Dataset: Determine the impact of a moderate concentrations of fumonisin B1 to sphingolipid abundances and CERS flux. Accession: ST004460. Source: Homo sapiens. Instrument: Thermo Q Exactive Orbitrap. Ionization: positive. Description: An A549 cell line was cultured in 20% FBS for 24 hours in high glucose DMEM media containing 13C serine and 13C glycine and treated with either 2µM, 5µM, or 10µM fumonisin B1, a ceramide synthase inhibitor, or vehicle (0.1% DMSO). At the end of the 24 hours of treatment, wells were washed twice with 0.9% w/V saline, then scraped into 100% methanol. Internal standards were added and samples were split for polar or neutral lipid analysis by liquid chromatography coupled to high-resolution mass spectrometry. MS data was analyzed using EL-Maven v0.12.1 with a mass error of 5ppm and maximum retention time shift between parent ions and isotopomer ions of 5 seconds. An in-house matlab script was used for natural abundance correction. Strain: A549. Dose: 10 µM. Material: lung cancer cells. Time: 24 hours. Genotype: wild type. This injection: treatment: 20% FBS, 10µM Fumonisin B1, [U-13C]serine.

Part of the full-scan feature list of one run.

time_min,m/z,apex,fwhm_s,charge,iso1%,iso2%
11.69,1509.164,1.4e6,6,1,89,45
11.69,1599.119,6.8e5,3,1,104,74
11.69,1495.093,6.6e5,4,-,-,-
11.69,1556.106,5.2e5,5,1,99,-
11.69,1535.178,1.6e6,4,1,83,40
11.69,1562.114,5.1e5,5,-,-,-
11.70,932.614,8.3e5,5,-,-,-
11.70,930.606,7.4e5,4,1,61,-
11.70,842.591,5.8e5,7,-,-,-
11.70,1456.120,5.8e5,4,-,-,-
11.70,1484.061,4.8e5,3,-,-,-
11.70,952.834,3.3e5,6,-,-,-
11.70,1518.080,2.9e5,4,-,-,-
11.71,1527.113,1.2e6,11,-,-,-
11.71,1508.063,8.1e5,6,1,99,-
11.71,908.615,6.6e5,6,-,-,-
11.71,564.507,5.9e5,6,-,-,-
11.71,1604.162,5.2e5,6,-,-,-
11.71,371.315,3.9e5,11,-,-,-
11.71,1560.096,3.7e5,5,-,-,-
11.72,845.601,1.8e6,6,1,72,-
11.72,1532.067,1.7e6,4,1,116,-
11.72,698.512,1.4e6,7,1,53,32
11.72,721.613,8.7e5,5,-,-,-
11.72,778.575,8.6e5,8,1,59,-
11.72,814.572,5.6e5,5,-,-,-
11.72,624.418,4.9e5,4,-,-,-
11.72,1514.058,4.9e5,10,1,117,-
11.72,1556.060,4.8e5,4,1,80,-
11.72,1491.058,3.8e5,6,-,-,-
11.72,779.541,3.6e5,4,-,-,-
11.72,898.780,3.6e5,5,-,-,-
11.72,1451.086,3.1e5,4,-,-,-
11.72,608.512,2.4e5,5,-,-,-
11.73,1455.117,5.9e5,4,-,-,-
11.73,1462.122,3.8e5,4,1,141,-
11.74,719.606,7.9e5,4,1,47,-
11.74,922.786,6.0e5,9,-,-,-
11.75,847.605,6.5e5,7,-,-,-
11.75,1464.138,6.1e5,4,1,81,-
11.75,1440.044,5.2e5,4,-,-,-
11.75,696.494,4.8e5,6,-,-,-
11.76,563.504,1.0e6,8,-,-,-
11.76,533.493,8.8e5,4,-,-,-
11.76,940.682,7.6e5,6,-,-,-
11.76,668.619,7.3e5,6,-,-,-
11.76,953.836,3.9e5,5,-,-,-
11.76,1475.127,2.6e5,4,-,-,-
11.76,738.540,1.3e6,6,1,45,-
11.76,822.541,8.8e5,7,-,-,-
11.76,818.567,7.1e5,11,-,-,-
11.76,854.246,6.0e5,2,-,-,-
11.76,710.305,4.0e5,2,-,-,-
11.76,1601.136,4.0e5,3,-,-,-
11.77,1580.164,1.6e6,7,1,88,-
11.77,723.660,1.3e6,5,1,35,-
11.77,1281.841,1.1e6,5,1,87,87
11.77,1506.903,8.9e5,4,1,60,71
11.77,842.305,6.7e5,9,-,-,-
11.77,1643.182,6.5e5,8,1,69,-
11.77,1620.185,5.9e5,5,-,-,-
11.77,677.521,5.7e5,8,-,-,-
11.77,744.580,3.0e5,5,-,-,-
11.77,923.791,2.3e5,4,-,-,-
11.78,1557.167,1.7e6,5,-,-,-
11.78,741.559,1.5e6,7,-,-,-
11.78,753.588,8.9e5,5,1,66,59
11.78,1490.155,7.1e5,5,-,-,-
11.78,812.557,4.3e5,3,-,-,-
11.78,838.610,2.8e5,4,-,-,-
11.78,892.321,2.2e5,3,-,-,-
11.80,1476.097,1.5e6,4,-,-,-
11.80,1450.123,1.3e6,5,1,91,-
11.80,1408.076,8.2e5,4,1,115,53
11.80,778.539,7.7e5,13,-,-,-
11.80,1466.173,6.4e5,2,-,-,-
11.80,816.555,5.3e5,13,-,-,-
11.80,752.520,4.1e5,5,-,-,-
11.80,522.516,2.5e5,5,-,-,-
11.81,1490.108,1.3e6,6,-,-,-
11.81,1524.137,1.1e6,6,1,77,-
11.81,520.509,1.1e6,5,-,-,-
11.81,1558.170,9.7e5,5,-,-,-
11.81,633.581,8.0e5,9,1,53,-
11.81,1556.107,4.9e5,4,-,-,-
11.81,538.520,4.8e5,5,-,-,-
11.81,1606.175,4.5e5,7,1,150,-
11.82,1464.101,8.2e5,4,1,117,-
11.82,771.514,8.2e5,4,-,-,-
11.82,1491.158,4.1e5,7,-,-,-
11.82,1112.842,3.3e5,3,-,-,-
11.83,589.519,1.3e6,7,1,51,-
11.83,793.555,1.2e6,8,-,-,-
11.83,858.280,9.6e5,14,-,-,-
11.83,1533.110,7.7e5,7,-,-,-
11.83,1520.105,5.6e5,5,1,130,-
11.83,1485.159,5.0e5,5,-,-,-
11.83,1516.065,1.0e6,4,1,97,46
11.83,818.591,1.0e6,6,-,-,-
11.83,911.283,7.3e5,4,-,-,-
11.83,828.590,6.5e5,6,1,75,-
11.83,569.300,6.5e5,9,-,-,-
11.83,1495.089,6.4e5,4,-,-,-
11.83,1505.075,4.0e5,3,-,-,-
11.83,559.494,3.1e5,6,-,-,-
11.84,770.510,1.6e6,5,-,-,-
11.84,884.617,1.4e6,8,1,71,-
11.84,551.503,1.2e6,5,1,43,-
11.84,1476.139,9.4e5,7,1,80,-
11.84,894.257,8.0e5,9,-,-,-
11.84,1550.153,6.7e5,7,-,-,-
11.84,1496.050,6.6e5,3,-,-,-
11.84,1498.058,5.5e5,4,-,-,-
11.84,1514.057,5.2e5,3,1,80,-
11.84,819.569,4.3e5,4,-,-,-
11.84,1434.088,3.5e5,6,-,-,-
11.85,788.557,1.7e6,4,1,45,20
11.85,821.602,1.7e6,6,-,-,-
11.85,694.530,1.4e6,4,1,41,-
11.85,651.534,7.7e5,6,-,-,-
11.85,1522.117,6.5e5,5,-,-,-
11.85,1457.075,6.0e5,5,-,-,-
11.85,1557.114,5.3e5,5,-,-,-
11.85,444.420,4.5e5,5,-,-,-
11.85,385.273,3.6e5,5,-,-,-
11.86,794.596,1.8e6,7,1,25,-
11.87,1532.106,8.6e5,7,-,-,-
11.87,1491.912,8.4e5,3,1,98,-
11.87,874.274,7.3e5,4,-,-,-
11.87,765.672,5.0e5,3,-,-,-
11.87,794.627,4.6e5,4,-,-,-
11.87,747.601,4.1e5,4,-,-,-
11.87,1471.091,3.4e5,2,-,-,-
11.88,1496.104,1.5e6,3,-,-,-
11.88,361.273,1.4e6,3,-,-,-
11.88,1558.120,1.1e6,4,1,138,92
11.88,613.519,1.1e6,4,1,45,-
11.88,1490.059,1.0e6,4,1,113,-
11.88,484.282,9.9e5,3,-,-,-
11.88,1480.069,9.1e5,6,1,92,-
11.88,1498.115,8.6e5,5,1,50,-
11.88,1443.100,8.4e5,4,1,57,-
11.88,355.069,7.8e5,4,-,-,-
11.88,757.622,7.8e5,5,-,-,-
11.88,1576.168,7.5e5,3,-,-,-
11.88,577.126,7.4e5,3,-,-,-
11.88,1456.070,6.7e5,2,-,-,-
11.88,1435.094,5.4e5,7,-,-,-
11.88,1470.030,5.0e5,2,-,-,-
11.88,909.239,4.1e5,2,-,-,-
11.89,638.608,6.9e5,5,-,-,-
11.90,364.261,1.9e6,5,-,-,-
11.90,1506.088,1.8e6,5,1,70,-
11.90,1597.189,9.6e5,3,-,-,-
11.90,2209.634,1.4e6,2,-,-,-
11.90,2244.687,1.3e6,3,-,-,-
11.90,1265.847,1.1e6,4,1,86,69
11.90,1466.153,6.6e5,4,-,-,-
11.90,559.509,5.9e5,5,-,-,-
11.91,1864.896,1.1e6,3,-,-,-
11.91,2246.694,9.4e5,2,-,-,-
11.91,1425.052,8.4e5,3,-,-,-
11.91,703.537,5.9e5,4,-,-,-
11.92,1462.110,1.9e6,6,1,61,-
11.92,819.609,1.9e6,11,-,-,-
11.92,1578.184,1.0e6,6,1,97,-
11.93,552.561,1.5e6,4,-,-,-
11.93,1442.058,1.4e6,6,1,86,-
11.93,2280.742,1.3e6,3,-,-,-
11.93,1531.653,1.2e6,6,1,124,-
11.93,824.607,9.9e5,7,-,-,-
11.93,723.494,8.2e5,6,-,-,-
11.93,535.558,7.9e5,4,-,-,-
11.93,1162.859,7.8e5,4,-,-,-
11.94,1883.928,1.6e6,3,-,-,-
11.94,1332.161,1.1e6,4,-,-,-
11.94,760.866,1.1e6,5,-,-,-
11.95,772.077,1.3e6,6,-,-,-
11.96,798.258,1.8e6,7,-,-,-
11.96,820.612,1.1e6,4,-,-,-
11.96,1331.159,8.1e5,6,-,-,-
11.96,1505.130,7.2e5,6,-,-,-
11.96,723.554,5.4e5,4,-,-,-
11.97,1151.366,1.9e6,6,-,-,-
11.97,712.527,1.3e6,3,-,-,-
11.97,757.557,7.1e5,10,-,-,-
11.97,1436.070,1.3e6,3,1,98,-
11.97,818.639,8.5e5,4,-,-,-
11.97,605.551,5.9e5,5,-,-,-
11.98,734.625,1.4e6,5,-,-,-
11.98,1476.073,8.9e5,4,-,-,-
11.98,749.532,8.2e5,6,-,-,-
11.98,484.282,4.4e5,2,-,-,-
11.99,733.623,1.7e6,4,-,-,-
11.99,1500.088,1.5e6,3,1,77,-
11.99,780.554,1.4e6,5,1,61,-
11.99,691.598,1.1e6,7,-,-,-
11.99,1147.328,1.0e6,4,-,-,-
11.99,1560.136,9.5e5,6,-,-,-
11.99,1474.064,7.9e5,5,-,-,-
11.99,552.635,6.7e5,7,-,-,-
12.00,1555.595,1.3e6,3,1,80,-
12.00,1164.875,8.5e5,3,-,-,-
12.00,783.637,8.5e5,5,-,-,-
12.00,1492.169,5.2e5,3,-,-,-
12.01,910.632,1.3e6,7,-,-,-
12.01,848.617,1.3e6,8,-,-,-
12.01,817.592,1.1e6,8,-,-,-
12.01,1551.197,8.7e5,5,-,-,-
12.01,818.569,7.8e5,4,-,-,-
12.02,1463.088,8.9e5,5,-,-,-
12.02,314.305,8.3e5,4,-,-,-
12.03,780.590,1.8e6,11,-,-,-
12.03,1580.201,1.8e6,5,1,104,62
12.04,1540.155,1.6e6,4,-,-,-
12.04,856.582,1.2e6,4,1,68,-
12.04,1499.115,8.8e5,6,-,-,-
12.04,849.620,7.4e5,7,-,-,-
12.04,1177.882,7.0e5,4,-,-,-
12.04,1464.091,1.7e6,4,1,50,42
12.04,754.568,1.7e6,5,1,52,-
12.04,826.618,1.5e6,5,-,-,-
12.04,1524.133,7.6e5,16,1,84,-
12.04,604.517,5.2e5,3,-,-,-
12.05,1595.182,1.7e6,6,-,-,-
12.06,620.566,1.5e6,5,-,-,-
12.06,1552.128,1.3e6,6,-,-,-
12.06,1462.085,8.5e5,3,-,-,-
12.06,547.400,8.4e5,5,-,-,-
12.06,1500.129,4.2e5,4,-,-,-
12.07,762.544,1.1e6,6,1,50,-
12.07,563.576,8.2e5,6,-,-,-
12.08,756.591,1.2e6,10,1,54,-
12.08,1613.226,8.7e5,4,-,-,-
12.08,1519.148,8.7e5,3,-,-,-
12.08,1604.202,5.6e5,4,-,-,-
12.08,1465.048,4.0e5,2,-,-,-
12.09,1466.048,6.5e5,3,-,-,-
12.09,623.386,6.1e5,6,-,-,-
12.09,580.603,5.0e5,7,-,-,-
12.10,814.613,9.3e5,4,-,-,-
12.10,1563.155,5.8e5,9,-,-,-
12.10,1602.145,4.3e5,4,-,-,-
12.10,773.530,4.1e5,6,-,-,-
12.10,1494.089,1.6e6,10,1,94,-
12.10,679.449,5.3e5,6,-,-,-
12.10,1545.111,3.2e5,5,-,-,-
12.11,712.608,1.6e6,5,-,-,-
12.11,1561.095,1.0e6,6,1,127,100
12.11,1518.087,8.6e5,5,-,-,-
12.11,932.258,7.1e5,4,-,-,-
12.11,587.551,6.0e5,4,-,-,-
12.11,780.556,5.6e5,3,-,-,-
12.11,680.453,4.5e5,3,-,-,-
12.11,806.510,4.5e5,3,-,-,-
12.11,1577.132,4.2e5,6,-,-,-
12.12,1561.198,1.8e6,11,1,55,-
12.12,1519.092,1.6e6,4,-,-,-
12.12,781.593,1.1e6,11,-,-,-
12.12,1604.158,8.3e5,8,1,110,-
12.12,1526.147,6.4e5,12,1,81,-
12.12,341.305,5.9e5,4,-,-,-
12.12,2306.662,5.4e5,4,1,166,-
12.12,517.447,3.1e5,5,-,-,-
12.12,1492.073,2.8e5,4,-,-,-
12.13,1504.172,1.6e6,4,1,93,-
12.13,1585.199,1.1e6,10,1,67,-
12.13,1646.210,8.5e5,8,1,109,-
12.13,610.528,8.4e5,5,-,-,-
12.13,848.557,8.3e5,4,-,-,-
12.13,1478.153,7.8e5,6,1,90,-
12.13,1502.108,7.1e5,7,1,81,-
12.13,1565.124,6.9e5,7,-,-,-
12.14,1508.099,1.0e6,5,1,82,-
12.14,678.534,9.6e5,5,-,-,-
12.14,715.547,6.4e5,7,-,-,-
12.14,569.300,5.6e5,11,-,-,-
12.14,2282.661,5.1e5,4,1,129,-
12.14,1506.089,4.8e5,4,-,-,-
12.14,1559.084,4.6e5,4,-,-,-
12.14,597.524,4.3e5,3,-,-,-
12.14,808.515,3.9e5,3,-,-,-
12.14,1911.892,3.4e5,3,-,-,-
12.15,1560.091,1.0e6,5,-,-,-
12.15,818.570,7.6e5,5,-,-,-
12.15,806.606,7.5e5,10,-,-,-
12.15,1022.818,4.2e5,9,-,-,-
12.15,1533.612,4.1e5,4,-,-,-
12.15,1483.095,4.0e5,3,-,-,-
12.16,886.633,1.2e6,9,1,71,-
12.16,903.821,5.1e5,20,-,-,-
12.16,766.679,3.6e5,6,-,-,-
12.17,676.528,1.8e6,5,1,40,-
12.17,714.543,8.9e5,10,-,-,-
12.17,1548.131,5.1e5,4,-,-,-
12.17,783.287,3.4e5,9,-,-,-
12.17,1194.819,3.3e5,4,-,-,-
12.17,1488.136,1.3e6,11,-,-,-
12.17,559.518,1.1e6,4,1,36,-
12.17,1606.169,9.6e5,7,1,83,42
12.17,1480.166,9.4e5,6,-,-,-
12.17,1492.162,4.6e5,4,1,85,-
12.17,740.523,3.7e5,3,-,-,-
12.18,1556.200,8.3e5,8,-,-,-
12.18,1530.186,8.3e5,7,-,-,-
12.18,680.550,4.1e5,4,-,-,-
12.18,1524.181,3.6e5,4,-,-,-
12.19,822.755,1.4e6,18,-,-,-
12.19,1494.185,8.0e5,4,1,83,44
12.19,1648.221,6.9e5,9,1,94,-
12.19,1566.133,4.8e5,8,1,90,-
12.19,1440.171,3.9e5,4,-,-,-
12.20,1565.226,1.7e6,5,1,77,59
12.20,585.524,1.0e6,6,-,-,-
12.20,1611.214,8.0e5,5,1,59,-
12.20,801.648,7.8e5,9,1,77,26
12.20,495.569,7.7e5,5,-,-,-
12.20,1499.215,6.9e5,3,1,91,-
12.20,816.551,6.8e5,5,-,-,-
12.20,818.557,4.3e5,4,-,-,-
12.20,821.362,3.6e5,7,-,-,-
12.21,1553.228,1.3e6,4,1,98,52
12.21,1591.240,1.1e6,4,1,90,-
12.21,1539.210,1.1e6,4,1,90,44
12.21,1615.244,1.0e6,4,1,92,58
12.21,1512.137,9.7e5,8,-,-,-
12.21,1587.212,8.0e5,6,1,76,-
12.21,1511.181,6.4e5,4,1,96,99
12.21,1551.198,6.3e5,4,-,-,-
12.21,754.537,5.4e5,12,1,77,-
12.21,874.573,4.2e5,4,-,-,-
12.21,1509.153,3.0e5,3,-,-,-
12.22,653.551,1.8e6,5,1,57,-
12.22,1558.256,7.3e5,4,1,89,-
12.22,1500.137,6.6e5,6,-,-,-
12.22,1581.206,5.0e5,6,-,-,-
12.22,1516.212,4.9e5,4,-,-,-
12.22,1512.954,4.0e5,3,1,143,-
12.22,1464.175,3.0e5,5,-,-,-
12.23,809.654,1.7e6,7,1,62,-
12.23,764.560,1.5e6,6,1,50,-
12.23,748.527,1.3e6,6,1,48,-
12.23,817.589,8.2e5,5,-,-,-
12.23,1610.211,6.7e5,9,-,-,-
12.23,1465.177,5.1e5,3,-,-,-
12.23,586.528,3.8e5,3,-,-,-
12.23,816.629,3.2e5,3,-,-,-
12.23,1642.258,3.0e5,3,-,-,-
12.24,1476.139,1.2e6,5,1,105,-
12.24,735.563,1.2e6,4,-,-,-
12.24,1513.141,8.6e5,8,-,-,-
12.24,1523.219,8.5e5,3,1,83,102
12.24,1471.092,8.0e5,6,-,-,-
12.24,1519.189,7.6e5,6,1,118,-
12.24,1609.279,3.3e5,3,-,-,-
12.24,699.678,1.8e6,13,-,-,-
12.24,1481.171,1.6e6,5,1,83,52
12.24,1557.206,9.6e5,5,-,-,-
12.24,1446.130,9.4e5,4,1,98,-
12.24,1428.078,8.7e5,5,1,73,59
12.24,1479.151,6.7e5,4,-,-,-
12.24,1434.092,5.4e5,3,1,57,-
12.24,846.600,3.8e5,5,-,-,-
12.25,821.625,1.6e6,6,-,-,-
12.25,811.659,1.6e6,8,-,-,-
12.25,828.642,1.6e6,6,-,-,-
12.25,1619.591,9.6e5,5,1,67,-
12.25,1439.121,8.3e5,5,1,92,-
12.25,646.582,8.1e5,5,1,45,-
12.25,1446.088,5.5e5,5,1,72,-
12.25,1485.107,4.0e5,4,-,-,-
12.26,1489.139,1.3e6,12,1,83,-
12.26,1531.189,1.2e6,7,1,113,104
12.26,339.289,1.0e6,5,-,-,-
12.26,797.652,9.8e5,6,1,69,-
12.26,1636.618,7.3e5,6,1,87,-
12.26,1634.610,6.1e5,4,-,-,-
12.26,802.575,6.1e5,5,-,-,-
12.26,1436.099,6.0e5,4,1,97,-
12.26,1641.572,5.2e5,5,-,-,-
12.26,1427.066,5.0e5,4,-,-,-
12.26,549.488,3.4e5,7,-,-,-
12.26,321.174,3.2e5,6,-,-,-
12.27,1472.099,1.4e6,6,1,69,53
12.27,1462.121,1.2e6,5,1,101,81
12.27,376.395,1.1e6,13,-,-,-
12.27,884.614,1.1e6,8,1,55,-
12.27,902.818,1.1e6,12,-,-,-
12.27,700.682,1.0e6,15,-,-,-
12.27,1490.189,9.2e5,4,1,69,-
12.27,364.261,9.1e5,5,-,-,-
12.27,1454.095,8.2e5,5,1,94,83
12.27,835.488,8.2e5,6,1,85,-
12.27,696.650,7.2e5,6,-,-,-
12.27,823.758,6.5e5,20,-,-,-
12.27,983.258,4.9e5,7,-,-,-
12.27,1576.252,4.8e5,3,-,-,-
12.27,462.298,4.7e5,5,-,-,-
12.27,1461.106,4.0e5,6,-,-,-
12.27,596.470,3.9e5,3,-,-,-
